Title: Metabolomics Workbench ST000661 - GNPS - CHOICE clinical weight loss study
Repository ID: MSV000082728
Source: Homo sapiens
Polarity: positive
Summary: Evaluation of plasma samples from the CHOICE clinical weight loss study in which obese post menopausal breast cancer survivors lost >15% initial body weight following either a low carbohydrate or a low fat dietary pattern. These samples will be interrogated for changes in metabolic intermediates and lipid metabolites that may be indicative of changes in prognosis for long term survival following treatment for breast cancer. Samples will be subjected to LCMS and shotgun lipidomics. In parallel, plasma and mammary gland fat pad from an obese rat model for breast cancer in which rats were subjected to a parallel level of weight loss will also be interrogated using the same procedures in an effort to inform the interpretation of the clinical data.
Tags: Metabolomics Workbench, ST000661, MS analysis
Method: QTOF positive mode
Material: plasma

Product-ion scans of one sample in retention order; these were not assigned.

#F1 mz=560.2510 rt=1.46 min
223.0555 6
224.0562 3
280.1180 3
298.1302 4
336.1772 3
354.1870 4
486.1469 3
487.1495 17
542.2173 4
543.2110 100

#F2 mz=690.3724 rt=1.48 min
184.0737 38
478.3307 3
496.3402 100
690.3691 17

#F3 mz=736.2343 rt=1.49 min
116.9695 10
134.9802 3
195.0358 100
736.2382 62

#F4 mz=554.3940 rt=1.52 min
86.0978 1
104.1073 2
125.0011 2
184.0732 74
185.1317 3
217.0178 1
413.2689 5
478.3298 2
496.3393 100
536.3467 3

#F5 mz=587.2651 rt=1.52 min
195.0347 9
279.1117 1
308.0186 7
393.0357 13
527.1461 4
542.2106 100
542.2500 18
585.4072 6
587.2697 79

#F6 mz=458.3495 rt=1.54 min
89.0629 15
121.0667 7
133.0853 11
165.0910 10
247.2091 5
291.2303 13
315.1784 66
417.1549 10
441.3231 80
458.3478 100

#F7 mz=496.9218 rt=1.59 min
86.0986 6
104.1086 21
125.0009 12
166.0629 3
184.0738 100
258.1102 3
313.2744 6
478.3310 41
479.3349 3
494.7731 5

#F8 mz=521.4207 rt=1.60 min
104.1101 18
184.0726 78
185.0773 30
375.3668 17
461.2614 22
462.2551 26
485.4092 13
503.3268 34
503.4065 40
521.4204 100

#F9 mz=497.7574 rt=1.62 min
86.0987 6
104.1086 22
105.1111 7
125.0011 9
184.0738 100
185.0771 29
314.2773 6
420.2583 3
479.3336 36
495.7783 3

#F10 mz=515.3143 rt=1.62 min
104.1082 15
162.9482 5
240.0979 4
313.2725 6
419.2561 2
431.1889 9
478.2642 5
478.3285 17
485.7798 6
515.3134 100

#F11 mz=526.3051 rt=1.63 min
104.1083 19
104.1196 7
203.0094 4
262.0775 9
526.3006 100

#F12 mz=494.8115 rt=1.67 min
125.0007 8
184.0722 100
478.3298 81

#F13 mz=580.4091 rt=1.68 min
104.1057 2
124.9991 3
184.0735 88
268.0580 3
464.2834 9
504.3476 9
520.3000 2
522.3544 100
522.3864 9
580.4025 20

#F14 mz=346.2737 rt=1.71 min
115.1246 20
171.0043 17
242.0180 32
256.0284 22
258.0358 33
284.0208 67
285.9995 29
302.0289 100
329.0098 22
346.2705 42

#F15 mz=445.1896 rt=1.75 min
147.1169 9
184.0736 3
279.1119 4
389.1212 29
427.0111 25
429.0818 15
445.1872 100

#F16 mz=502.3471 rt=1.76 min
104.1089 9
161.0183 5
361.2799 6
405.3635 18
442.1223 4
443.2704 37
443.2827 16
459.2480 9
461.2908 4
502.3508 100

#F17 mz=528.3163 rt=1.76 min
104.1081 11
321.2081 7
339.2898 7
387.2877 13
425.2666 9
427.0167 5
469.2916 46
487.2102 14
504.3437 13
528.3208 100

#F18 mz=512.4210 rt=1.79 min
184.0724 100
185.0771 26
186.0774 36
327.2831 6
459.3730 8
459.3887 15
477.3702 5
494.3553 21
495.4032 33
512.4284 5

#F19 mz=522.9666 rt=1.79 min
86.0968 6
104.1083 15
125.0008 8
166.0642 4
184.0737 100
258.1090 4
504.3482 40
505.3511 5
520.6937 4
520.7119 5

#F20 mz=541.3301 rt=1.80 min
104.1083 8
162.9468 5
184.0735 4
309.2816 4
321.2238 4
339.2910 4
457.2015 16
504.2669 14
504.3403 12
541.3293 100

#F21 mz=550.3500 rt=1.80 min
59.0623 2
59.0714 2
86.0974 3
124.9981 3
184.0733 55
229.0014 1
485.2497 8
491.2311 9
523.3645 3
550.3555 100

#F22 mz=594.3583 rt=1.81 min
86.0949 1
104.1081 6
184.0722 36
478.2629 6
534.2938 15
535.2791 13
594.3657 100

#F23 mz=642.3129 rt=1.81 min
448.2874 10
457.2093 13
459.3019 30
539.2066 100
544.3424 26
560.2949 7
560.3273 15
583.2336 8
583.2949 28
586.2695 8

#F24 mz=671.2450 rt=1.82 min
114.9547 2
116.9684 15
195.0358 100
555.1230 9
671.2448 62

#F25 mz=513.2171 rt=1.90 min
148.8901 3
232.9830 18
250.9892 4
319.1964 11
393.1828 1
455.7155 2
457.1514 100
513.2215 94

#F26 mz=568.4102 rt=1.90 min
104.1061 3
184.0718 17
184.0919 3
492.3420 5
507.2210 7
508.7267 3
509.2581 4
510.3574 100
550.2951 3
568.4107 11

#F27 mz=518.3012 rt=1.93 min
104.1030 2
104.1085 7
319.1989 3
417.1562 2
457.2036 4
457.2263 2
459.2495 61
477.1866 38
500.3728 2
518.3076 100

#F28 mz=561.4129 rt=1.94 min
104.1091 6
291.0811 3
308.0876 8
309.0937 4
354.0471 6
355.0476 7
501.2418 6
502.2388 33
559.5376 9
561.4115 100

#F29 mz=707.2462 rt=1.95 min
217.0161 5
232.9875 7
324.9076 7
366.9554 2
427.0103 76
445.0253 10
457.1523 100
513.2166 61
548.8032 3
707.2513 98

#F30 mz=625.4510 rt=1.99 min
104.1081 16
184.0747 26
185.0786 5
217.0176 23
237.0844 13
431.3146 41
473.2653 5
532.3414 10
595.3594 8
625.4565 100

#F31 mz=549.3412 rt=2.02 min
59.0649 27
104.1077 36
105.1111 10
184.0732 40
185.0758 11
408.3165 7
472.2892 7
489.2393 21
490.2417 100
493.2713 7

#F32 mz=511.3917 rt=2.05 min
86.0979 5
104.1078 22
105.1109 8
125.0002 7
184.0732 100
185.0767 29
258.1103 2
328.2925 6
493.3486 42
509.7451 4

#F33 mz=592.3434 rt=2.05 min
104.1086 11
266.0612 2
473.2747 4
476.2967 9
492.3444 4
495.0760 3
532.3183 3
532.3389 10
533.3016 4
592.3463 100

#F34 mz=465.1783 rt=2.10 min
113.0025 5
147.0237 9
195.0420 16
213.0517 21
223.0650 7
259.0118 59
281.0496 11
283.0439 5
421.0041 6
465.1809 100

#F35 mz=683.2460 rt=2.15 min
116.9681 12
134.9784 2
152.9905 1
195.0363 100
683.2451 71

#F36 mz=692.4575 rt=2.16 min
184.0729 39
491.8653 1
498.3421 2
590.3879 2
633.3102 2
649.4555 55
649.4960 4
674.3470 6
675.3914 2
692.4632 100

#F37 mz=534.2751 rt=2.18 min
147.0187 3
245.0004 8
321.0303 7
377.0896 16
433.1554 100
489.2321 4
534.2734 46

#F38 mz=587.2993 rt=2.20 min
116.9688 14
195.0358 100
217.0171 31
393.0361 51
471.0881 16
471.1095 69
475.0675 29
527.1008 28
531.1233 67
587.2970 92

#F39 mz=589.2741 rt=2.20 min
101.0715 2
140.9857 2
195.0413 2
201.0453 54
219.0526 4
332.9785 2
395.0723 100
507.2000 5
529.1846 6

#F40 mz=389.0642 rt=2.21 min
114.9516 1
116.9684 37
134.9786 5
152.9901 3
195.0362 100
329.0061 2
371.0543 16
389.0653 5

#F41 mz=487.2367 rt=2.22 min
146.8726 6
148.8921 6
217.0969 5
232.9819 27
235.1100 6
250.9956 4
324.9073 33
427.0117 100
445.0268 11
487.2390 29

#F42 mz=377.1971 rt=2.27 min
253.1537 2
294.2748 1
295.1947 100
313.2058 12
336.2206 11
354.2320 2
377.1927 1

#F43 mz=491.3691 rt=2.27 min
116.9662 6
195.0339 28
232.9797 10
235.0808 24
295.1963 11
431.3575 16
433.2652 16
473.2401 5
489.8171 8
491.3718 100

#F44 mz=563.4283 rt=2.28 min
162.9542 7
283.1895 3
339.2527 14
342.3083 10
503.2068 7
503.2700 4
504.2581 46
561.5237 2
561.5497 5
563.4287 100

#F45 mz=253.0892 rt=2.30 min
59.0638 43
88.9386 2
114.9533 6
116.9683 81
116.9912 1
134.9788 8
152.9908 2
169.0713 1
195.0359 100
253.0895 12

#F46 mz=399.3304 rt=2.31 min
279.2161 100
279.2393 13
280.2190 48
295.1957 18
297.2299 25
339.2431 35
339.2607 18
339.2823 20
358.1870 19
381.2941 10

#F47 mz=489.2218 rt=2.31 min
148.8906 6
190.9335 9
232.9808 22
232.9915 5
250.9944 15
295.0050 25
321.0286 12
429.1386 7
489.2277 100

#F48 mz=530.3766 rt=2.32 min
148.8895 3
232.9833 24
471.2876 2
471.3089 5
471.3275 2
489.2239 100
489.3307 4
491.5906 2
507.2291 5
530.3802 22

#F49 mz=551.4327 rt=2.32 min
184.0711 25
234.9905 11
295.1939 100
341.3112 7
474.1706 16
491.0700 12
491.2216 8
491.2397 29
510.1832 25
551.4312 98

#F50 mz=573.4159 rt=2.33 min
195.0360 27
195.0556 5
217.0137 7
453.1837 29
453.2014 10
513.2433 3
513.3242 33
573.4236 100

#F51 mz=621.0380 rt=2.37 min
104.1084 7
146.8725 8
184.0727 11
232.9801 8
427.0079 84
427.0299 13
506.3629 14
524.3779 20
546.3508 25
621.0425 100

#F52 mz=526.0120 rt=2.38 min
104.1084 25
105.1112 7
125.0021 10
184.0737 100
185.0783 30
342.3085 10
448.2913 5
507.3647 58
508.3658 6
523.7128 9

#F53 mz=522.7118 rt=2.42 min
184.0744 100
328.3221 6
504.3434 65
504.4116 15
522.7186 31

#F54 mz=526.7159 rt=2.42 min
86.0989 6
104.1086 25
105.1115 10
125.0011 9
184.0736 100
185.0764 46
186.0779 32
343.3137 6
508.3661 61
524.7213 6

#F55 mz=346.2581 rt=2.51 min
140.9946 8
212.0296 18
241.9958 7
242.0128 14
258.0464 8
284.0156 11
286.0048 19
286.2243 8
302.0202 19
305.2329 100

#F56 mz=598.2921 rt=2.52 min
104.1076 12
203.1391 12
219.1757 62
314.9826 2
414.2038 4
459.2212 8
506.2871 6
538.2203 14
562.3032 5
598.2968 100

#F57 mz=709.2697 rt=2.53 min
146.8762 2
148.8980 2
232.9825 6
324.9120 15
366.9530 1
427.0137 100
445.0222 8
515.2412 1
701.4457 6
709.2678 73

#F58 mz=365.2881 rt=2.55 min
185.0415 2
195.0378 3
305.2326 100
324.2221 3

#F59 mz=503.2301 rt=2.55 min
129.0113 11
147.0218 17
148.0081 3
175.0178 6
321.0367 38
377.0892 100

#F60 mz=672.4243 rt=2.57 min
478.1993 7
489.3528 26
547.0197 4
610.3465 13
613.3071 29
618.0095 13
672.4265 100
